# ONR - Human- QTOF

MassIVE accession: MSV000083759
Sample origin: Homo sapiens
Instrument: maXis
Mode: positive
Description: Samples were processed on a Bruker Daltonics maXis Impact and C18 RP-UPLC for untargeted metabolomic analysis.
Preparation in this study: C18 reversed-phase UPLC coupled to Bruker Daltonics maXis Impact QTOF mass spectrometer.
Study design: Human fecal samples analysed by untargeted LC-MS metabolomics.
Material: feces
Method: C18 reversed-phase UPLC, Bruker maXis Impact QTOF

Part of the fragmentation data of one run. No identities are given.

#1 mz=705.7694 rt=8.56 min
89.059 / 2; 133.086 / 4
144.077 / 3; 166.090 / 2
177.112 / 2; 527.333 / 1
587.358 / 2; 647.378 / 4
703.445 / 2; 705.768 / 100

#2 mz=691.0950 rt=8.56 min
133.086 / 3; 144.076 / 2
177.111 / 2; 515.333 / 2
575.355 / 3; 633.396 / 2
635.379 / 6; 688.419 / 2
689.440 / 5; 691.093 / 100

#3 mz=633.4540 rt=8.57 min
133.086 / 1; 283.263 / 3
618.624 / 1; 629.886 / 1
630.131 / 1; 630.387 / 1
630.423 / 1; 631.401 / 2
631.434 / 2; 633.454 / 100

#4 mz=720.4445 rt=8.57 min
89.060 / 2; 133.086 / 4
177.112 / 2; 676.082 / 4
676.419 / 3; 676.750 / 2
705.770 / 2; 717.473 / 19
718.474 / 9; 720.444 / 100

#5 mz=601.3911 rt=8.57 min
89.059 / 1; 133.085 / 1
283.263 / 4; 284.267 / 1
457.276 / 1; 598.359 / 2
598.863 / 1; 599.369 / 2
599.861 / 1; 601.392 / 100

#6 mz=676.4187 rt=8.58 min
89.059 / 2; 133.086 / 3
144.076 / 2; 166.089 / 2
177.112 / 2; 377.215 / 1
672.917 / 1; 673.447 / 12
674.452 / 5; 676.417 / 100

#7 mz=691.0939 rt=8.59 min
133.085 / 3; 177.112 / 2
515.335 / 3; 573.373 / 2
575.358 / 5; 633.397 / 3
635.376 / 11; 688.417 / 2
689.438 / 7; 691.091 / 100

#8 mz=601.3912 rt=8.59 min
133.086 / 1; 283.262 / 4
337.204 / 1; 457.276 / 1
569.355 / 1; 598.361 / 8
598.862 / 5; 599.368 / 4
599.866 / 1; 601.391 / 100

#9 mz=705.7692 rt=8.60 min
133.085 / 7; 527.333 / 7
587.357 / 15; 647.376 / 27
648.376 / 10; 661.407 / 7
702.433 / 8; 703.439 / 16
703.943 / 8; 705.767 / 100

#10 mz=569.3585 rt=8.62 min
89.060 / 2; 133.086 / 2
177.111 / 1; 269.249 / 2
283.263 / 14; 284.267 / 3
567.387 / 21; 569.358 / 100

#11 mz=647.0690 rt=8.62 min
89.059 / 3; 133.086 / 5
144.076 / 2; 166.092 / 2
177.112 / 3; 377.213 / 2
644.391 / 2; 644.892 / 2
645.415 / 8; 647.067 / 100

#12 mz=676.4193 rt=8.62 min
89.060 / 3; 133.086 / 3
177.113 / 2; 184.074 / 5
307.263 / 2; 313.289 / 4
337.204 / 3; 673.446 / 24
674.451 / 10; 676.420 / 100

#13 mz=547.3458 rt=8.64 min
283.263 / 16; 284.267 / 3
545.403 / 90; 547.346 / 100

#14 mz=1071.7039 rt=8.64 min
133.085 / 1; 283.263 / 2
284.268 / 1; 1067.583 / 1
1068.163 / 1; 1068.581 / 2
1069.559 / 2; 1071.703 / 100

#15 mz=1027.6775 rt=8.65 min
283.263 / 2; 284.268 / 1
1024.522 / 1; 1025.556 / 1
1025.662 / 1; 1027.677 / 100

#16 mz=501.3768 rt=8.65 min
89.060 / 1; 95.085 / 1
133.085 / 2; 283.263 / 25
284.267 / 5; 499.352 / 1
501.377 / 100

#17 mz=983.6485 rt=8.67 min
283.263 / 2; 284.267 / 1
981.541 / 1; 983.648 / 100

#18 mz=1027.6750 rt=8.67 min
283.263 / 2; 284.267 / 1
759.488 / 1; 1025.555 / 1
1027.674 / 100

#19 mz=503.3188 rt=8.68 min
89.059 / 1; 133.086 / 1
283.263 / 18; 284.266 / 4
500.311 / 1; 500.810 / 1
501.375 / 16; 503.318 / 100

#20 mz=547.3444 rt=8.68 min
89.059 / 1; 120.965 / 1
133.085 / 1; 199.170 / 1
283.263 / 9; 284.266 / 2
374.379 / 2; 392.387 / 1
545.400 / 6; 547.344 / 100

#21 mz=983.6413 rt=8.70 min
283.261 / 2; 284.265 / 1
981.533 / 1; 983.641 / 100

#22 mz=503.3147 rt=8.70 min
89.059 / 1; 95.084 / 1
133.084 / 1; 283.261 / 16
284.265 / 4; 285.267 / 1
500.309 / 1; 501.372 / 3
503.314 / 100

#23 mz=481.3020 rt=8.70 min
89.059 / 1; 133.084 / 1
283.261 / 25; 284.264 / 6
464.385 / 4; 465.388 / 1
478.296 / 1; 478.795 / 1
479.331 / 1; 481.301 / 100

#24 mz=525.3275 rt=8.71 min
142.024 / 13; 283.261 / 11
284.264 / 2; 343.258 / 2
403.279 / 8; 404.282 / 2
463.299 / 12; 464.303 / 3
523.321 / 13; 525.327 / 100

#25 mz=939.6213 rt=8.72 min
283.263 / 1; 284.266 / 1
939.621 / 100

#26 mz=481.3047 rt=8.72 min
89.059 / 2; 133.086 / 1
283.263 / 25; 284.266 / 6
464.389 / 3; 465.392 / 1
478.296 / 1; 478.798 / 1
479.334 / 2; 481.304 / 100

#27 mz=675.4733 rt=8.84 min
419.230 / 1; 675.474 / 100

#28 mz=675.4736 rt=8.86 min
419.230 / 1; 675.474 / 100

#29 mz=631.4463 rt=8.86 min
375.204 / 1; 631.448 / 100

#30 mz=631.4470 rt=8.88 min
375.203 / 1; 631.448 / 100

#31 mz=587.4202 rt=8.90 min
331.177 / 1; 587.421 / 100

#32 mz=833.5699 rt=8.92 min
309.282 / 1; 310.285 / 1
833.570 / 100

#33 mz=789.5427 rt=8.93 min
789.542 / 100

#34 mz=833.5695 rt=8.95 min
309.283 / 1; 310.287 / 1
831.553 / 1; 833.569 / 100

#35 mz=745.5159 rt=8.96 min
745.516 / 100

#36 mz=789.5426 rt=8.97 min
309.283 / 1; 310.286 / 1
789.543 / 100

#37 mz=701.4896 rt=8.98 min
701.490 / 100

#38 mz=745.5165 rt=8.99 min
745.517 / 100

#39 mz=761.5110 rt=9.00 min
759.495 / 5; 761.512 / 100

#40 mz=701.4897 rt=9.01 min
701.490 / 100

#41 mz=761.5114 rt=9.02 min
701.493 / 1; 759.494 / 4
761.511 / 100

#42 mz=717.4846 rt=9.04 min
715.468 / 4; 717.484 / 100

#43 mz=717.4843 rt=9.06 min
715.465 / 4; 715.962 / 1
717.484 / 100

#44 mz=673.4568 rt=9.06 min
670.426 / 1; 670.927 / 1
671.440 / 3; 673.457 / 100

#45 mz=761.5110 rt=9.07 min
744.139 / 3; 758.813 / 71
759.148 / 100; 759.483 / 78
759.817 / 33; 759.987 / 11
761.508 / 37

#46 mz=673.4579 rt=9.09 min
671.440 / 3; 673.458 / 100

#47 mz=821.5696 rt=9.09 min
297.282 / 1; 298.286 / 1
701.430 / 1; 761.454 / 2
762.462 / 1; 818.532 / 1
819.539 / 1; 821.569 / 100

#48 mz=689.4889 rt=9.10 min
89.060 / 1; 133.087 / 1
227.203 / 1; 311.298 / 2
312.302 / 1; 685.947 / 1
686.450 / 2; 686.945 / 1
687.452 / 1; 689.489 / 100

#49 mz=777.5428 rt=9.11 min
758.816 / 1; 759.149 / 1
759.483 / 1; 773.488 / 1
773.824 / 3; 774.158 / 3
774.495 / 2; 774.825 / 1
775.511 / 1; 777.543 / 100

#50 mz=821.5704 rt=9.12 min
297.283 / 1; 298.286 / 1
641.414 / 1; 701.432 / 1
761.455 / 2; 762.460 / 1
817.568 / 1; 818.550 / 1
819.550 / 1; 821.569 / 100

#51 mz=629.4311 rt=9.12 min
311.299 / 1; 626.398 / 3
626.902 / 2; 627.414 / 4
629.432 / 100

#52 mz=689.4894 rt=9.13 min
133.087 / 2; 177.114 / 2
311.297 / 3; 685.770 / 2
686.104 / 2; 686.442 / 10
686.943 / 7; 687.449 / 4
687.943 / 1; 689.490 / 100

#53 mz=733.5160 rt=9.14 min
675.422 / 1; 714.788 / 1
715.125 / 1; 729.797 / 4
730.132 / 4; 730.466 / 4
730.800 / 1; 730.972 / 1
731.477 / 1; 733.517 / 100

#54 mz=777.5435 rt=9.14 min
297.283 / 1; 298.285 / 1
774.507 / 1; 774.542 / 1
775.522 / 1; 777.543 / 100

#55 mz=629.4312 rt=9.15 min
311.298 / 2; 626.400 / 1
626.901 / 1; 627.409 / 9
627.908 / 4; 629.431 / 100

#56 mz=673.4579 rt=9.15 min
133.087 / 3; 311.299 / 3
670.760 / 6; 671.095 / 8
671.434 / 52; 671.763 / 2
671.936 / 33; 673.457 / 100

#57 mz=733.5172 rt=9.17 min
615.398 / 1; 675.421 / 1
714.786 / 1; 715.123 / 1
729.797 / 2; 730.131 / 2
730.472 / 1; 731.493 / 1
733.517 / 100

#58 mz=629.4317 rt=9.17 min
311.299 / 4; 627.408 / 50
627.910 / 33; 629.432 / 100

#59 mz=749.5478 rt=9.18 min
357.285 / 2; 571.406 / 2
631.426 / 4; 632.430 / 1
691.448 / 8; 692.450 / 3
745.515 / 1; 746.521 / 9
747.499 / 13; 749.548 / 100

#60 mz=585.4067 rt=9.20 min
311.299 / 9; 582.374 / 13
582.875 / 9; 583.381 / 75
583.883 / 43; 585.405 / 100

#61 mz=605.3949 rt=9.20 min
311.299 / 12; 601.437 / 5
602.440 / 85; 603.443 / 23
605.395 / 100

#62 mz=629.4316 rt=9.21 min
311.298 / 4; 626.734 / 9
627.067 / 10; 627.408 / 100
627.909 / 62; 629.431 / 63

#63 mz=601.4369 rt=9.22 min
311.298 / 2; 312.303 / 1
331.179 / 1; 598.387 / 5
598.889 / 3; 599.393 / 2
601.437 / 100

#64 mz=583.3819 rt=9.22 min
133.088 / 1; 227.205 / 1
297.283 / 2; 298.287 / 2
311.299 / 10; 312.303 / 2
580.396 / 1; 583.382 / 100

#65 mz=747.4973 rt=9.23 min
571.406 / 1; 631.429 / 3
689.467 / 2; 691.449 / 6
692.449 / 2; 744.505 / 4
745.517 / 31; 747.497 / 100

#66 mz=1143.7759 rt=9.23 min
133.089 / 1; 311.299 / 1
312.304 / 1; 1055.722 / 1
1140.680 / 1; 1140.820 / 1
1141.169 / 1; 1141.750 / 2
1142.173 / 1; 1143.776 / 100

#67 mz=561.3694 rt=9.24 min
133.088 / 1; 227.204 / 1
282.283 / 1; 311.299 / 12
312.302 / 3; 503.340 / 1
557.409 / 1; 558.414 / 21
559.418 / 6; 561.369 / 100

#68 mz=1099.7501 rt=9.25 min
311.299 / 2; 312.301 / 1
1035.600 / 1; 1036.599 / 1
1095.625 / 4; 1096.627 / 5
1097.632 / 3; 1097.734 / 9
1099.749 / 100

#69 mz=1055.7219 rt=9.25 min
311.300 / 2; 312.302 / 1
1053.706 / 28; 1055.722 / 100

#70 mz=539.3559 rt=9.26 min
133.087 / 1; 142.027 / 1
311.299 / 13; 312.302 / 3
539.355 / 100

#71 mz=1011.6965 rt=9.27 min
311.299 / 1; 1009.681 / 40
1011.696 / 100

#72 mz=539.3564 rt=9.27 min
89.061 / 1; 133.087 / 1
142.028 / 1; 311.299 / 13
312.303 / 3; 539.356 / 100

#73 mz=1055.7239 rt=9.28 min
311.300 / 2; 312.301 / 1
1053.708 / 18; 1055.723 / 100

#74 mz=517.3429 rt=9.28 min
89.061 / 1; 133.088 / 1
227.204 / 1; 311.300 / 16
312.303 / 4; 514.388 / 4
515.388 / 1; 517.343 / 100

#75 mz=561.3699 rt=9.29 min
133.088 / 1; 282.282 / 1
310.315 / 1; 311.299 / 8
312.303 / 2; 503.343 / 1
557.415 / 1; 558.414 / 19
559.417 / 5; 561.370 / 100

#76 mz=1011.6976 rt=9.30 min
311.300 / 1; 312.303 / 1
1009.682 / 27; 1011.697 / 100

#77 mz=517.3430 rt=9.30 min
89.060 / 1; 133.088 / 1
311.300 / 16; 312.303 / 3
514.387 / 3; 515.389 / 1
517.343 / 100

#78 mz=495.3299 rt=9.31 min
89.061 / 2; 133.087 / 1
227.204 / 1; 311.300 / 28
312.304 / 6; 495.330 / 100

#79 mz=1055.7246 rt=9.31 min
177.117 / 1; 311.300 / 2
312.305 / 1; 923.644 / 2
924.651 / 1; 967.668 / 1
968.673 / 1; 1053.708 / 4
1055.724 / 100

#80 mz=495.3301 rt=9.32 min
89.061 / 2; 133.088 / 2
311.300 / 31; 312.303 / 7
313.307 / 1; 495.330 / 100

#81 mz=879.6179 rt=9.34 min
311.300 / 1; 312.304 / 1
879.619 / 100

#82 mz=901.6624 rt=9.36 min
89.061 / 4; 133.088 / 9
171.141 / 12; 177.115 / 4
227.205 / 14; 311.300 / 100
312.304 / 21

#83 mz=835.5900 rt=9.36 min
311.300 / 1; 312.303 / 1
835.591 / 100

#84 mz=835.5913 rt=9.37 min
311.300 / 1; 312.304 / 1
835.592 / 100

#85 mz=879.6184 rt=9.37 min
311.300 / 1; 312.303 / 1
877.602 / 7; 879.618 / 100

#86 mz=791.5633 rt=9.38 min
312.303 / 1; 791.565 / 100

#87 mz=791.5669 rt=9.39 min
311.301 / 1; 312.305 / 1
791.568 / 100

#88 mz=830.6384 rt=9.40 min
89.062 / 4; 133.089 / 8
177.116 / 4; 311.302 / 100
312.305 / 22; 830.638 / 8

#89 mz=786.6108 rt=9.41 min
89.062 / 3; 133.089 / 7
177.116 / 4; 311.301 / 100
312.305 / 22; 786.610 / 6

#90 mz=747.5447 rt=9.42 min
312.307 / 1; 747.546 / 100

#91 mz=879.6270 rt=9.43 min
877.612 / 100; 879.627 / 88

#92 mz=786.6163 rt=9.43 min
89.062 / 3; 133.090 / 7
177.117 / 4; 311.304 / 100
312.307 / 24; 786.617 / 5

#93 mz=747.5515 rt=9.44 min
311.306 / 1; 312.309 / 1
747.552 / 100

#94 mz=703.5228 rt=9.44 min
703.524 / 100; 703.878 / 2
703.971 / 1

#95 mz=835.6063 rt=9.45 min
833.591 / 100; 835.606 / 100

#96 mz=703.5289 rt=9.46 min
312.312 / 1; 419.244 / 1
703.530 / 100

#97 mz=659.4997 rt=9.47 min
659.501 / 100; 659.844 / 2
659.934 / 1

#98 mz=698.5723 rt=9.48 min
133.092 / 5; 311.309 / 100
312.312 / 22

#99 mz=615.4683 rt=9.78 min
303.118 / 6; 304.121 / 1
557.465 / 1; 612.434 / 2
613.421 / 37; 615.469 / 100

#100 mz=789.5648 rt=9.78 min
311.311 / 2; 630.570 / 2
671.470 / 2; 731.503 / 4
732.513 / 2; 785.568 / 8
786.571 / 22; 787.035 / 2
787.571 / 11; 789.565 / 100
